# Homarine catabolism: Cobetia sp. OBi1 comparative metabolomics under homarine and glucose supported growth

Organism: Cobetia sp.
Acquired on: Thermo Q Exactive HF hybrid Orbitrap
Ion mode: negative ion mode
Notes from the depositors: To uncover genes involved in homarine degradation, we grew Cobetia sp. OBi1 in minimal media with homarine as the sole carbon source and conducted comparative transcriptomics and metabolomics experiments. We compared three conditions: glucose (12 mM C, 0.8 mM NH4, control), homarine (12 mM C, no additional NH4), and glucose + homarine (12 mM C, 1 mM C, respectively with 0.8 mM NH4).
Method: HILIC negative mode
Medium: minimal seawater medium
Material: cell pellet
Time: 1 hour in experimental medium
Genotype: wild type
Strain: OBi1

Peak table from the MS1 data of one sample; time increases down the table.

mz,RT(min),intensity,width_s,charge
272.883,10.28,3.9e4,36,-
119.060,10.28,3.1e4,17,-
160.051,10.28,3.0e4,22,-
810.125,10.30,1.0e5,14,1
233.924,10.30,6.8e4,33,-
403.556,10.30,5.6e4,14,-
109.941,10.30,4.2e4,23,-
214.832,10.30,3.9e4,34,-
312.899,10.30,3.6e4,32,-
144.066,10.30,3.6e4,14,-
254.698,10.32,1.4e5,14,3
95.984,10.32,4.0e4,27,-
146.045,10.32,3.1e4,20,-
172.024,10.33,7.5e4,13,-
234.921,10.33,5.4e4,32,-
61.027,10.33,5.0e4,37,-
370.869,10.33,3.9e4,34,-
134.046,10.33,3.7e4,25,-
116.959,10.33,3.5e4,34,-
194.939,10.35,2.5e5,35,-
277.086,10.35,2.0e5,12,1
204.051,10.35,1.2e5,11,-
234.932,10.35,6.1e4,33,-
183.067,10.35,3.4e4,9,-
112.039,10.37,4.2e4,28,-
235.121,10.37,3.5e4,41,-
165.040,10.40,8.1e4,13,-
298.990,10.42,1.2e5,16,-
405.061,10.42,5.4e4,21,-
332.884,10.42,3.6e4,33,-
122.035,10.44,1.0e5,3,-
76.987,10.44,3.8e4,6,-
366.164,10.48,8.0e4,6,-
361.008,10.48,7.3e4,11,-
317.000,10.48,7.2e4,13,-
221.012,10.48,5.1e4,17,-
243.055,10.48,4.5e4,14,-
227.202,10.48,4.2e4,19,-
321.050,10.48,3.6e4,14,-
283.030,10.48,3.5e4,11,-
288.120,10.48,3.5e4,11,-
239.023,10.49,6.5e4,15,-
245.028,10.49,3.4e4,9,-
72.016,10.49,3.4e4,14,-
92.049,10.51,1.5e5,34,-
118.980,10.51,1.1e5,13,-
125.023,10.51,6.5e4,20,-
148.990,10.51,6.2e4,12,-
131.034,10.53,1.6e5,15,-
153.016,10.53,8.2e4,12,-
367.105,10.53,3.9e4,6,-
141.016,10.55,1.2e5,14,-
341.109,10.55,4.5e4,42,-
83.013,10.55,4.3e4,17,-
116.034,10.55,3.3e4,37,-
264.073,10.56,6.4e4,6,-
116.024,10.56,4.5e4,11,-
446.994,10.56,3.4e4,4,-
369.016,10.58,8.7e4,6,-
108.056,10.58,4.5e4,8,-
84.019,10.58,4.4e4,6,-
145.051,10.59,3.0e5,5,-
120.056,10.59,1.9e5,5,-
441.038,10.59,1.7e5,6,-
171.067,10.59,1.5e5,5,-
118.040,10.59,1.4e5,11,-
133.051,10.59,1.2e5,5,-
147.067,10.59,8.3e4,7,-
162.066,10.59,7.1e4,10,-
469.118,10.59,6.6e4,6,-
146.072,10.59,6.3e4,4,-
173.082,10.59,5.3e4,9,-
135.055,10.59,4.0e4,8,-
383.100,10.61,1.5e5,7,-
134.035,10.61,1.4e5,5,-
375.115,10.61,1.3e5,5,-
377.002,10.61,1.1e5,6,-
124.051,10.61,8.4e4,8,-
485.113,10.61,8.3e4,6,-
299.025,10.61,6.9e4,8,-
189.077,10.61,6.0e4,7,-
172.062,10.61,5.9e4,10,-
198.078,10.61,5.8e4,9,-
125.035,10.61,5.5e4,11,-
65.997,10.61,5.4e4,7,-
129.018,10.63,1.1e5,11,-
505.141,10.63,7.5e4,8,-
212.877,10.63,4.2e4,52,-
107.933,10.63,3.3e4,17,-
214.081,10.64,2.0e5,16,-
211.277,10.64,4.9e4,12,-
401.100,10.64,4.9e4,7,-
61.017,10.66,1.6e5,20,-
159.029,10.66,6.2e4,7,-
139.937,10.66,4.8e4,31,-
558.137,10.67,1.1e5,19,-
143.107,10.67,1.1e5,72,-
212.131,10.67,5.6e4,47,-
129.030,10.67,4.5e4,35,-
400.098,10.69,2.1e5,10,-
159.066,10.69,1.1e5,19,-
61.036,10.69,7.8e4,15,-
114.935,10.71,2.6e5,58,-
266.990,10.71,1.6e5,9,-
227.052,10.71,9.0e4,34,-
199.170,10.71,6.0e4,15,-
212.017,10.71,5.8e4,26,-
117.091,10.71,5.7e4,16,-
229.002,10.72,2.2e5,15,-
249.062,10.72,1.7e5,9,-
129.066,10.72,1.4e5,10,-
268.206,10.74,2.0e5,9,-
265.946,10.74,2.0e5,9,-
366.998,10.74,1.5e5,17,-
223.732,10.74,1.2e5,11,-
509.091,10.74,1.2e5,7,-
223.739,10.75,1.7e5,13,-
470.120,10.75,1.6e5,10,-
61.027,10.75,9.6e4,15,-
173.045,10.75,8.1e4,11,-
305.029,10.75,8.0e4,16,-
613.128,10.75,6.4e4,12,-
543.138,10.77,8.1e4,13,-
119.034,10.79,1.9e5,31,-
96.056,10.79,1.0e5,11,-
67.029,10.79,7.6e4,34,-
120.056,10.80,2.5e5,6,-
171.067,10.80,1.8e5,6,-
148.051,10.80,1.8e5,6,-
136.051,10.80,1.7e5,17,-
288.121,10.80,1.6e5,9,-
186.078,10.80,1.3e5,12,-
125.035,10.80,1.0e5,17,-
345.050,10.80,8.9e4,21,-
149.045,10.80,6.6e4,29,-
131.034,10.82,3.0e5,21,-
105.045,10.82,2.3e5,6,-
130.040,10.82,2.2e5,13,-
107.043,10.82,2.1e5,6,-
157.051,10.82,1.8e5,7,-
93.008,10.82,1.2e5,10,-
175.061,10.82,1.2e5,9,-
173.082,10.82,7.1e4,5,-
105.018,10.83,1.9e5,34,-
146.058,10.83,9.2e4,10,-
101.071,10.83,9.0e4,6,-
141.042,10.83,7.5e4,7,-
433.099,10.83,7.3e4,7,-
159.029,10.83,5.0e4,22,-
454.121,10.85,1.5e5,8,-
330.068,10.85,1.1e5,17,-
129.055,10.85,8.1e4,26,-
366.105,10.85,3.6e4,6,-
114.055,10.87,6.1e4,19,-
322.114,10.90,1.7e5,6,-
167.043,10.90,1.4e5,13,-
243.027,10.90,1.3e5,14,-
435.123,10.90,1.3e5,8,-
377.002,10.90,6.9e4,8,-
525.114,10.90,6.8e4,7,-
225.061,10.91,1.8e5,20,-
367.105,10.91,8.2e4,17,-
519.015,10.91,6.4e4,4,-
311.169,10.91,3.8e4,13,-
95.013,10.93,1.0e5,16,-
153.016,10.93,4.2e4,19,-
85.028,10.94,2.2e5,51,-
116.071,10.94,6.3e4,17,-
83.013,10.94,5.2e4,20,-
103.003,10.94,4.3e4,4,-
319.027,10.96,2.4e5,7,1
193.035,10.96,1.7e5,9,-
148.112,10.96,1.5e5,14,-
146.024,10.96,1.5e5,21,-
157.011,10.96,1.2e5,25,-
77.968,10.96,1.1e5,35,-
212.131,10.96,9.9e4,22,-
212.877,10.96,8.9e4,9,-
82.960,10.96,8.8e4,8,-
325.114,10.96,8.6e4,6,-
68.024,10.96,8.4e4,17,-
119.024,10.96,5.7e4,19,-
227.057,10.96,5.4e4,6,-
171.019,10.96,5.2e4,16,-
152.046,10.96,3.3e4,11,-
214.079,10.97,2.9e5,27,-
145.051,10.97,2.8e5,22,-
155.058,10.97,2.3e5,26,-
101.060,10.97,2.0e5,218,-
121.051,10.97,1.7e5,4,-
134.035,10.97,1.7e5,22,-
72.992,10.97,1.6e5,30,-
150.066,10.97,1.3e5,9,-
138.066,10.97,9.6e4,22,-
162.066,10.97,8.6e4,5,-
239.065,10.97,8.1e4,13,-
61.027,10.97,8.0e4,15,-
61.036,10.97,7.3e4,10,-
177.078,10.97,7.0e4,26,-
94.029,10.97,6.5e4,42,-
